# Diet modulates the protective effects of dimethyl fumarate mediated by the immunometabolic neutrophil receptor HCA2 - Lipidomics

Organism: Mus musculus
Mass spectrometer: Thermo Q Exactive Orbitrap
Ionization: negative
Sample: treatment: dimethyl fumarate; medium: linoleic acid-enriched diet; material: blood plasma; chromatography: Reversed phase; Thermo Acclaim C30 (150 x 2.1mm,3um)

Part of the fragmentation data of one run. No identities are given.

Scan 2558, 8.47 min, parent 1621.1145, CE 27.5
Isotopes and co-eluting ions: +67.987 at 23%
```
112.9872[624]
127.3918[58]
156.0242[64]
160.6162[63]
160.8002[77]
160.9777[64]
168.0439[135]
205.0287[73]
205.4711[92]
216.4158[75]
221.7085[100]
262.4952[74]
327.2355[100]
402.9382[105]
499.0331[103]
523.4857[113]
687.5468[999]
948.1500[124]
1248.0275[136]
1612.0870[131]
```

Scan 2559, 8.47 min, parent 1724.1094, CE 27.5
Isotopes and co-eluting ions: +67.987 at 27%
```
122.4342[432]
154.4031[498]
160.5257[490]
162.7586[523]
172.8018[482]
179.8459[667]
238.9463[561]
244.3127[598]
246.6766[633]
247.0850[633]
255.4788[762]
298.4825[649]
327.2348[869]
942.4751[783]
978.8341[881]
1685.0017[999]
```

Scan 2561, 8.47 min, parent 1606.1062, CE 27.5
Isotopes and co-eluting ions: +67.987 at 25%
```
140.6907[181]
247.6700[264]
255.2330[615]
275.4307[272]
277.2176[999]
327.2320[651]
328.2330[258]
567.3403[379]
764.6644[311]
1042.5591[411]
1372.7969[364]
```

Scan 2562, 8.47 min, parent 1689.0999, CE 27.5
```
154.2518[505]
334.6757[866]
769.0116[922]
1250.9720[999]
```

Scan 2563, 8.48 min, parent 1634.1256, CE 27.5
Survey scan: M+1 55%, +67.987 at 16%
```
142.9967[123]
143.0088[135]
215.7073[153]
216.8460[151]
224.5663[174]
228.0661[163]
241.2165[239]
403.5594[175]
505.7832[201]
539.2658[213]
828.5662[999]
```

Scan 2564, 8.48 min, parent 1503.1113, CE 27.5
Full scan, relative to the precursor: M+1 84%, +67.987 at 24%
```
289.1906[89]
298.7591[86]
471.0840[85]
687.5452[999]
742.0152[83]
```

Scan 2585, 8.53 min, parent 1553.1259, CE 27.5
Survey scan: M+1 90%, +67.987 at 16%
```
168.0442[86]
255.2335[34]
283.2434[26]
327.2333[55]
480.3147[10]
687.5458[999]
790.5391[41]
```

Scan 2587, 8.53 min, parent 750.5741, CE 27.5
```
78.9594[22]
168.0444[83]
169.0470[13]
170.0484[11]
224.0708[29]
227.2024[767]
255.2334[999]
452.2793[38]
480.3106[25]
688.5496[12]
689.5548[15]
690.5527[142]
```

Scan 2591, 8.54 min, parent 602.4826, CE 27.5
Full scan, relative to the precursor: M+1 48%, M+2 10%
```
66.9451[52]
91.9768[96]
251.1759[31]
301.3741[33]
305.9640[31]
602.4828[999]
```

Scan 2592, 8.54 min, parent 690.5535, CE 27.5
```
72.0825[11]
78.9370[14]
78.9594[46]
91.9739[32]
168.0439[90]
169.0480[18]
212.9523[13]
224.0705[31]
227.2024[859]
255.2056[26]
255.2334[999]
383.3810[13]
452.2789[20]
480.3082[16]
505.6687[13]
526.6819[12]
690.5542[74]
```

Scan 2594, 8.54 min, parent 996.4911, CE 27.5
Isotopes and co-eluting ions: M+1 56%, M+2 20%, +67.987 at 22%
```
91.9742[999]
310.1609[124]
387.1305[116]
403.8346[136]
694.5257[132]
```

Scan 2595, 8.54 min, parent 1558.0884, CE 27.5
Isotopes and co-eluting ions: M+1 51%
```
110.2877[135]
138.0211[149]
227.2022[509]
228.2072[221]
250.2354[213]
255.2330[999]
256.2370[249]
283.2440[412]
327.2337[658]
687.5424[268]
688.5598[414]
689.5487[513]
779.5579[307]
```

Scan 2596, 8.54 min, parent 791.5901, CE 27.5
```
59.0137[50]
78.9593[48]
89.0251[286]
91.9736[83]
123.0135[20]
135.1187[23]
168.0441[181]
189.8828[21]
224.0702[139]
229.1967[62]
230.2007[35]
255.2335[999]
255.2608[24]
256.2368[496]
283.2434[330]
284.2469[301]
327.2336[534]
328.1971[17]
328.2363[496]
480.3118[81]
481.3150[75]
665.0338[23]
687.5449[107]
```

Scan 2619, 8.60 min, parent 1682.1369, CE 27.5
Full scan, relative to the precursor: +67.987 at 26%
```
118.5603[65]
119.9497[55]
124.3771[53]
162.2149[62]
174.5489[78]
185.8934[71]
206.8952[76]
255.2332[412]
268.5794[89]
271.6621[81]
273.9001[97]
281.2490[428]
283.2445[494]
305.2163[94]
327.2334[999]
480.3099[155]
499.2121[106]
584.9108[137]
597.8911[105]
687.7201[111]
790.5416[187]
816.5661[263]
849.7429[112]
921.8445[135]
1645.1332[136]
```

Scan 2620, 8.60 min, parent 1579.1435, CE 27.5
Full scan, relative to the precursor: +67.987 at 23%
```
123.0580[20]
128.9643[19]
168.0440[145]
248.2839[33]
281.2487[45]
313.4987[31]
327.2337[57]
587.7192[41]
687.5450[999]
688.5498[709]
816.5389[43]
```

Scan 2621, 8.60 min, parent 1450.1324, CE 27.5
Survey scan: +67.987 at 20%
```
125.8344[22]
168.0439[89]
169.0462[24]
198.1006[24]
285.7382[29]
337.6949[25]
682.5133[26]
687.5451[999]
783.4688[26]
1402.1318[26]
```

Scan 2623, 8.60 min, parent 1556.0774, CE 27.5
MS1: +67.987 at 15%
```
113.8899[63]
152.1300[78]
153.1471[80]
168.0443[203]
222.2563[106]
227.2025[503]
243.9119[95]
255.2337[950]
283.2435[160]
302.0055[103]
327.2334[605]
396.5468[131]
687.5422[632]
688.5488[999]
689.5544[528]
690.5107[322]
707.8871[130]
790.5435[412]
1023.5605[152]
1118.9949[153]
1355.8494[172]
1493.4263[171]
```

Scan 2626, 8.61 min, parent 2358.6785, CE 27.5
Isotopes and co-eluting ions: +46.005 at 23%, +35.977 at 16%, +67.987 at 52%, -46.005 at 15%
```
182.7512[93]
189.0704[103]
266.5019[133]
296.0692[124]
319.1963[132]
327.2331[184]
386.2679[164]
665.4419[169]
687.5464[999]
784.6044[162]
848.8758[156]
1643.7703[185]
```

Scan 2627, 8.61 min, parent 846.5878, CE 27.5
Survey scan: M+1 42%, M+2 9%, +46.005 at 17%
```
59.0140[95]
91.9751[999]
135.8338[78]
205.9978[74]
277.7145[84]
279.2332[941]
299.2582[561]
398.8936[82]
403.3580[78]
468.5628[80]
682.5146[86]
709.0495[95]
723.0142[94]
```

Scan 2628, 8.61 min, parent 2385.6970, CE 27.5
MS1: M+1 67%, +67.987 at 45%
```
203.5993[99]
222.4916[127]
235.2198[118]
344.8561[121]
687.5444[999]
688.5563[163]
774.7908[146]
1657.4720[174]
2376.6877[201]
```

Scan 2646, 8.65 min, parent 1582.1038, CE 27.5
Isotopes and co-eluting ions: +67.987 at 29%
```
112.9870[233]
113.5652[139]
152.2223[150]
165.5013[170]
168.0441[191]
182.8092[195]
227.2028[778]
234.7724[205]
255.2337[729]
256.2378[261]
281.2487[999]
282.2510[251]
283.2440[318]
287.6915[219]
327.2331[705]
421.6197[249]
1094.2931[322]
1204.8369[366]
1467.9301[322]
```

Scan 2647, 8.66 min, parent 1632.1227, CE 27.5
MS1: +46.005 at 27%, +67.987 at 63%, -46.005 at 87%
```
119.1229[427]
137.2829[535]
160.9929[538]
170.9294[551]
326.0824[806]
330.5232[712]
542.3298[816]
690.0543[956]
704.2133[955]
718.9675[900]
846.5717[999]
```

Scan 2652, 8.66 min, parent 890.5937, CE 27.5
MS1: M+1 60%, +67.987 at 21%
```
66.8920[280]
67.0608[256]
68.9474[230]
72.0476[234]
91.9771[999]
209.7848[232]
219.1929[255]
281.2485[915]
303.2330[462]
315.9297[263]
327.2339[759]
455.7019[341]
```

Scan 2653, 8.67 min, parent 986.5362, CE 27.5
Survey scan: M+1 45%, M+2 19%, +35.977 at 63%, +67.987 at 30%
```
91.9725[268]
91.9785[172]
112.9873[999]
113.0110[95]
130.0157[115]
317.6975[127]
374.3944[126]
948.9518[135]
```

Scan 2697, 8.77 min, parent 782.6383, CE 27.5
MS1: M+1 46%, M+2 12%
```
78.9594[131]
91.9727[22]
122.9867[19]
168.0442[436]
722.6174[999]
```

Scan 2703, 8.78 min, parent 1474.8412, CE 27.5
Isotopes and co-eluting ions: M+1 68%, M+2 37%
```
134.8234[535]
232.1682[657]
260.9415[684]
292.8891[623]
306.0843[999]
779.7289[915]
1409.6691[769]
1474.8320[829]
```

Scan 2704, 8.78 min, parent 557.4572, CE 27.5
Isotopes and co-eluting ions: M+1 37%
```
62.0773[52]
67.0205[68]
86.0392[57]
91.9751[209]
306.9112[63]
336.6651[67]
495.4569[172]
534.6376[85]
539.4524[74]
557.4575[999]
```

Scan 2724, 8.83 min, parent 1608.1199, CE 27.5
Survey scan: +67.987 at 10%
```
168.0440[20]
205.1964[13]
224.0700[21]
255.2333[368]
255.2610[10]
259.2429[62]
303.2332[999]
462.3017[17]
480.3092[96]
766.5401[350]
```

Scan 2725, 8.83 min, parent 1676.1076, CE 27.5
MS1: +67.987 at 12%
```
143.0704[235]
212.5760[327]
231.5733[387]
286.4035[354]
303.2343[999]
463.6498[410]
496.1271[407]
812.7852[452]
876.4369[505]
955.4198[426]
```

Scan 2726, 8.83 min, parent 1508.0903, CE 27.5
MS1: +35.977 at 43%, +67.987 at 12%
```
112.4107[80]
118.3129[85]
121.1108[75]
202.4142[75]
227.2033[201]
253.2172[999]
254.2214[215]
255.2333[467]
256.2353[132]
270.6119[83]
279.2091[82]
281.2483[258]
328.9341[76]
716.5231[238]
717.5309[136]
```

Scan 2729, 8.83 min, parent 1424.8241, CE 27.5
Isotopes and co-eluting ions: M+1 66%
```
158.0487[915]
206.1420[712]
306.0828[685]
1112.7345[671]
1117.7114[712]
1424.8296[999]
```

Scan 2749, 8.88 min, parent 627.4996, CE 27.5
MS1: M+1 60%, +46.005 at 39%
```
76.9147[11]
81.9688[11]
91.9738[42]
99.9447[12]
122.0552[12]
139.8986[14]
307.8944[12]
377.2319[12]
627.5002[999]
```

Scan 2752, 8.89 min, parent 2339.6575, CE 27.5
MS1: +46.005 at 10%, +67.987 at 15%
```
161.7902[44]
241.4241[57]
253.2177[382]
255.2333[621]
259.2427[61]
271.9258[53]
281.2484[121]
303.2327[999]
304.2361[102]
480.3111[170]
485.1834[79]
556.2159[85]
716.5246[241]
717.5269[79]
766.5383[554]
809.0628[78]
982.1639[90]
1648.2017[87]
```

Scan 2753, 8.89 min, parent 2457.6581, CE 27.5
```
177.2887[322]
208.3347[451]
255.2331[490]
303.2335[999]
533.3944[550]
605.4802[522]
701.0606[581]
832.2134[616]
950.0691[590]
```

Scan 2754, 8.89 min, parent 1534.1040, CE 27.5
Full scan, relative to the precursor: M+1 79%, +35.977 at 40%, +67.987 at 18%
```
136.4807[254]
206.8586[238]
253.2174[999]
281.2482[894]
297.5252[268]
304.2386[293]
316.2065[262]
316.9210[274]
470.9192[266]
670.7105[270]
1024.0562[409]
```

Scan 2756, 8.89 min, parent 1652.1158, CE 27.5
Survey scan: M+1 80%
```
193.9260[548]
214.8697[524]
221.1295[585]
244.0869[736]
245.6107[668]
260.5106[631]
446.6401[707]
521.6220[826]
538.1212[730]
620.4872[871]
623.6671[805]
652.8985[836]
761.7842[867]
1231.1969[838]
1283.6663[999]
```

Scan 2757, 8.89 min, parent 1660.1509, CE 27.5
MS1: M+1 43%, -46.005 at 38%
```
125.8087[101]
171.2477[122]
197.0727[133]
250.8406[160]
255.2348[236]
281.2480[531]
303.2339[999]
321.9830[156]
378.5335[173]
489.6286[212]
631.7375[177]
645.1832[212]
792.5493[394]
```

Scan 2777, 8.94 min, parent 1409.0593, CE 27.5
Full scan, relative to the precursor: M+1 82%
```
97.0179[79]
149.1881[66]
255.2333[220]
303.2332[621]
407.7980[76]
462.3001[86]
535.5621[98]
627.5008[999]
713.4429[96]
766.5341[80]
```

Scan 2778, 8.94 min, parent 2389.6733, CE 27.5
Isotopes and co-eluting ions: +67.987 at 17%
```
168.0439[13]
174.1322[14]
186.3555[16]
208.0967[16]
224.0687[17]
255.2334[363]
259.2451[42]
303.2332[999]
304.2361[81]
462.2986[24]
480.3093[136]
509.8449[25]
564.8821[21]
668.8845[23]
766.5406[508]
767.5460[97]
927.6636[24]
```

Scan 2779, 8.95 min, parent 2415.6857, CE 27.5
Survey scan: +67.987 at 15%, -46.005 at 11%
```
255.2333[268]
259.2426[33]
281.2486[144]
303.2332[999]
304.2363[71]
480.3088[53]
506.3262[38]
597.5969[24]
755.4160[29]
766.5411[321]
767.5464[52]
792.5520[152]
793.5667[37]
1233.7703[28]
1440.5352[27]
1481.1952[33]
```

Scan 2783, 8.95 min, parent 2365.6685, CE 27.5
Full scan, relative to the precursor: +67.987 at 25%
```
253.2176[301]
255.2330[595]
281.2483[579]
303.2337[999]
320.0462[98]
468.8891[141]
480.3071[165]
489.9277[123]
548.3677[129]
742.5414[309]
766.5402[489]
1042.0392[145]
2298.2034[155]
```

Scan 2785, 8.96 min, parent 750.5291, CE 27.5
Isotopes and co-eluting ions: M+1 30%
```
54.9569[75]
91.9779[281]
115.8973[82]
124.0881[78]
147.9518[84]
160.1752[82]
199.1714[698]
222.9550[97]
227.2027[999]
255.2332[945]
257.0989[85]
283.2649[264]
303.3650[103]
350.9502[100]
352.8228[91]
416.4780[106]
549.6987[101]
690.5018[119]
748.5963[99]
```

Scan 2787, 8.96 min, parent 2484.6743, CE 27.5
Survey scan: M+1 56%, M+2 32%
```
183.4919[527]
208.6541[553]
229.6585[505]
233.8282[554]
248.3920[532]
280.0496[673]
303.2332[842]
433.5793[695]
447.4016[660]
552.8022[761]
603.4642[743]
1468.3707[999]
1666.2728[922]
2316.8218[919]
```

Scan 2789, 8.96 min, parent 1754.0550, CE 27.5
```
131.0485[431]
167.2211[649]
276.5013[701]
1004.5724[999]
1087.1649[997]
```

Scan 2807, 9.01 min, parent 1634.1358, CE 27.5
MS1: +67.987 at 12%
```
168.0445[28]
205.1970[18]
224.0710[26]
255.2332[185]
255.2580[12]
256.2362[41]
259.2434[64]
260.2480[11]
279.2350[14]
281.2484[230]
281.2775[13]
282.2509[46]
303.2031[11]
303.2331[999]
304.2364[267]
480.3119[56]
481.3153[12]
506.3274[42]
507.3325[11]
611.7369[12]
766.5396[127]
767.5411[86]
792.5562[126]
793.5592[110]
794.5059[10]
878.5032[12]
1240.4709[12]
```

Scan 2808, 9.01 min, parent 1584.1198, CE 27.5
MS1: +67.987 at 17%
```
109.5762[22]
133.3504[24]
136.6787[21]
155.5961[28]
163.4029[24]
167.6072[26]
168.0435[57]
173.6012[32]
179.5027[30]
224.0712[45]
227.8939[32]
253.2177[393]
255.2332[517]
259.2427[51]
279.2333[500]
281.2488[679]
303.2333[999]
422.4248[38]
450.3985[39]
480.3101[135]
716.5283[100]
742.5404[331]
766.5406[337]
792.5554[76]
1369.4240[50]
```

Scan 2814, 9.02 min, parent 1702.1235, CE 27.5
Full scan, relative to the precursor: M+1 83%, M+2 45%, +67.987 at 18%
```
121.8635[363]
170.9031[410]
200.4789[389]
206.8592[408]
263.5436[466]
303.2322[999]
484.3095[574]
1180.5299[684]
```

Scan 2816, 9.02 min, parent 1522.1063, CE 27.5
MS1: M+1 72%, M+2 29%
```
136.5018[72]
241.2184[448]
288.2927[999]
303.9712[75]
371.9030[76]
441.4710[103]
490.5379[76]
740.5507[451]
1216.8469[88]
1460.6665[86]
```

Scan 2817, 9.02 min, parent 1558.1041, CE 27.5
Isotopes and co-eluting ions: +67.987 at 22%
```
129.7800[122]
139.7073[185]
179.9642[142]
215.6058[148]
253.2181[949]
254.4220[169]
255.2339[705]
303.2334[999]
370.3324[220]
766.5439[339]
```

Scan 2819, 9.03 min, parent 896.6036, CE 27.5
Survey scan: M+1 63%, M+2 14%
```
89.0252[999]
91.9730[176]
112.9872[300]
182.9717[68]
216.7787[76]
303.2341[139]
321.2967[79]
400.6504[80]
891.8853[88]
```

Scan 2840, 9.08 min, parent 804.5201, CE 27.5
```
78.9594[14]
91.9774[28]
168.0435[42]
224.0710[26]
255.2333[359]
256.2366[290]
257.2397[112]
279.2330[938]
279.2656[13]
280.2364[999]
281.2393[385]
282.2519[17]
480.3080[21]
481.3146[50]
482.3159[30]
744.5441[117]
```
